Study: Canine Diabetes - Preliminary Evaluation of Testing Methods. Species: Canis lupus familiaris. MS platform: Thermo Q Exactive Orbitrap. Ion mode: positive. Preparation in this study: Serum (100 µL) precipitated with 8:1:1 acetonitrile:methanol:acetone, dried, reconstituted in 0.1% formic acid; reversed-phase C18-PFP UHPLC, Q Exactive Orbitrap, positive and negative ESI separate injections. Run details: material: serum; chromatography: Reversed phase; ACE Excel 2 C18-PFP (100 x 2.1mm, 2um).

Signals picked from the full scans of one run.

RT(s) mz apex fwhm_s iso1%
104 226.1279 2.0e6 3 9
104 153.5464 1.9e6 3 2
105 231.0833 4.0e6 3 9
106 130.0497 3.8e7 3 5
106 169.0353 8.4e6 3 5
106 152.0315 2.3e6 3 6
106 134.5336 2.2e6 4 2
107 132.0652 3.9e6 3 6
107 204.0974 1.8e6 3 7
110 168.0652 1.6e6 3 8
111 114.0549 1.6e6 4 6
115 139.0500 3.2e6 3 6
117 155.0812 8.2e6 3 7
118 137.0456 4.9e7 4 5
118 295.0655 2.4e6 3 12
118 159.0274 3.9e6 5 -
118 182.1033 2.5e6 5 7
124 88.0231 2.7e6 58 -
125 87.0440 1.6e6 4 5
125 142.0609 4.2e7 3 5
125 258.1078 3.8e7 3 11
125 515.2087 7.5e6 3 23
125 124.0505 2.0e6 3 5
129 112.0504 7.5e6 3 4
129 228.0972 2.6e6 3 10
129 116.0705 4.3e6 3 6
130 160.0964 4.5e6 3 7
131 132.1016 4.6e8 4 7
131 86.0963 3.2e7 3 5
131 133.0990 1.5e6 3 -
131 154.0834 4.4e6 3 6
132 134.1052 1.6e6 4 8
133 220.0996 2.0e7 5 10
133 130.0500 1.3e7 5 5
135 117.5178 1.5e6 3 -
135 101.0233 4.4e6 3 -
136 128.0454 6.5e6 3 4
136 244.0921 3.0e6 3 11
138 122.0361 2.5e6 4 -
138 110.5282 1.9e6 4 1
138 189.0066 1.4e6 3 6
144 153.0404 6.8e6 3 5
144 159.9688 3.4e6 302 -
146 79.0179 3.2e6 75 -
146 142.1644 1.9e7 2 6
147 141.1580 2.2e6 2 -
148 132.1017 8.9e8 5 7
148 138.1216 2.0e7 5 -
148 86.0963 5.3e7 5 5
148 154.0834 1.2e7 4 6
148 133.0990 2.9e6 5 -
149 134.1052 3.3e6 6 6
150 166.0719 2.0e6 5 8
169 258.1077 8.1e6 4 11
169 126.0660 3.4e6 4 5
169 160.1329 2.5e6 5 9
170 139.0500 1.9e6 4 7
171 162.0579 5.5e6 4 8
200 188.1006 7.4e6 4 -
200 165.0543 1.4e7 4 10
200 136.0755 8.8e6 4 8
200 182.0808 1.6e8 4 10
200 79.0179 3.4e6 215 0
200 123.0438 1.8e6 5 8
201 204.0626 8.9e6 3 9
203 140.0680 1.4e6 42 -
221 214.1068 2.2e6 5 -
223 147.0471 6.1e6 5 6
223 164.0736 4.3e6 5 6
223 204.1338 2.1e6 5 8
277 204.1226 1.8e7 8 -
278 205.1260 1.8e6 8 -
278 88.0232 2.7e6 202 -
297 122.0575 2.7e6 14 6
297 100.0756 5.4e6 15 -
308 120.9807 1.4e6 185 -
309 102.9702 3.0e6 189 -
309 84.9597 1.7e6 254 -
313 143.9966 2.5e6 307 -
318 148.9756 1.5e6 185 -
338 268.1033 1.8e6 6 10
354 198.2087 3.1e7 5 27
354 132.4750 1.6e7 4 28
354 395.4099 2.3e6 5 28
355 229.1540 4.2e6 3 12
360 202.1796 3.6e6 2 12
361 182.9848 2.9e6 78 -
365 291.0691 2.6e6 3 12
365 137.0456 3.3e7 2 5
365 269.0873 1.9e7 2 11
367 234.1151 6.9e6 3 10
367 130.0497 3.0e6 3 6
373 83.0603 6.8e6 6 6
373 284.0980 5.3e6 2 12
373 306.0798 3.3e6 2 12
373 152.0564 1.9e6 2 6
374 166.0859 6.4e8 3 10
374 120.0806 9.0e7 3 9
374 172.1057 2.7e7 3 3
374 188.0676 4.2e6 3 11
374 149.0594 3.8e6 3 12
374 126.1006 2.9e6 3 -
374 131.0490 2.8e6 3 -
374 125.9861 4.5e6 423 -
374 103.0539 2.2e6 3 10
376 99.5311 7.2e6 113 -
381 278.0740 1.4e6 2 12
381 140.0452 9.6e6 2 5
381 256.0920 1.4e6 2 -
383 212.0912 4.5e6 2 11
387 146.1172 1.9e6 3 7
389 209.0915 1.9e7 2 11
389 192.0650 1.8e6 2 11
391 157.0832 1.4e6 2 5
397 194.1171 1.3e6 14 -
397 220.1174 4.6e6 2 10
399 217.1041 2.5e6 2 9
399 195.1222 2.1e6 2 9
401 218.1381 8.9e6 2 11
403 146.1173 3.5e6 3 8
403 202.1433 1.7e6 2 11
406 81.5205 4.6e6 35 -
409 135.1013 1.4e6 2 7
411 177.1018 7.5e6 2 10
411 160.0753 6.9e6 2 10
412 81.5204 4.9e6 2 -
417 130.0649 9.8e6 3 10
417 81.5204 5.1e6 4 -
418 189.1018 1.4e6 2 12
420 90.5258 2.1e7 262 -
420 81.5204 5.8e6 1 -
424 81.5204 5.5e6 4 -
424 114.0912 5.0e6 3 8
424 210.0755 5.1e6 2 11
427 81.5204 6.1e6 2 -
428 178.0892 1.5e6 2 8
428 161.0627 1.5e6 2 8
428 81.5204 5.8e6 1 -
430 81.5204 6.3e6 2 -
433 81.5204 6.2e6 2 -
433 98.5120 4.5e6 98 -
436 81.5204 6.6e6 3 -
438 81.5204 6.7e6 2 -
439 144.1380 4.9e6 2 9
439 81.5204 6.5e6 1 -
440 150.1274 2.3e6 4 11
440 261.1438 3.6e6 2 12
443 302.1954 1.7e6 2 18
446 240.0318 1.7e6 2 11
446 202.0857 9.5e6 2 13
448 81.5204 7.4e6 17 -
451 229.1176 3.6e6 2 10
454 174.0545 7.1e6 3 10
454 149.1169 1.7e6 9 -
454 171.0988 2.5e6 9 8
454 146.0597 1.4e6 2 9
456 229.1176 7.9e6 2 11
456 140.0679 1.6e6 8 5
457 208.1150 7.9e7 2 16
457 191.0889 1.7e7 2 14
457 205.0967 9.7e8 2 12
457 188.0702 2.5e8 2 12
457 83.0603 1.4e7 4 -
457 409.1859 1.1e7 2 28
457 159.0913 6.1e6 2 13
457 130.0645 5.0e6 2 11
457 146.0597 4.5e6 2 6
457 132.0805 3.4e6 2 12
457 117.0562 2.3e6 2 9
457 118.0648 1.9e6 2 5
457 160.0755 1.7e6 2 -
457 412.2049 1.7e6 2 35
457 74.0235 1.5e6 2 6
457 289.0490 1.4e6 3 20
458 227.0783 1.1e7 3 12
458 118.0860 3.9e6 4 -
458 144.0805 1.9e6 2 12
458 167.0124 5.8e6 309 -
458 163.0520 1.5e6 3 11
459 111.0390 9.5e6 4 -
459 81.5204 6.2e6 3 -
460 140.0679 1.7e6 5 5
461 190.0494 5.7e6 2 11
461 225.1227 1.5e6 2 10
462 261.1226 1.4e6 2 15
463 91.0274 1.5e6 142 -
465 295.1281 1.4e6 2 15
466 138.0911 1.4e6 3 9
469 130.1588 1.4e6 3 8
473 198.1061 2.0e7 2 8
479 263.1019 2.2e6 2 15
480 246.1693 1.4e6 2 10
483 174.1121 2.3e6 2 9
486 220.1153 4.3e6 2 16
486 217.0967 4.3e7 2 13
486 144.0804 3.6e6 2 11
487 246.1693 6.3e6 2 11
494 174.1121 1.4e7 2 9
494 147.5596 2.7e6 2 1
494 128.1068 2.1e6 2 8
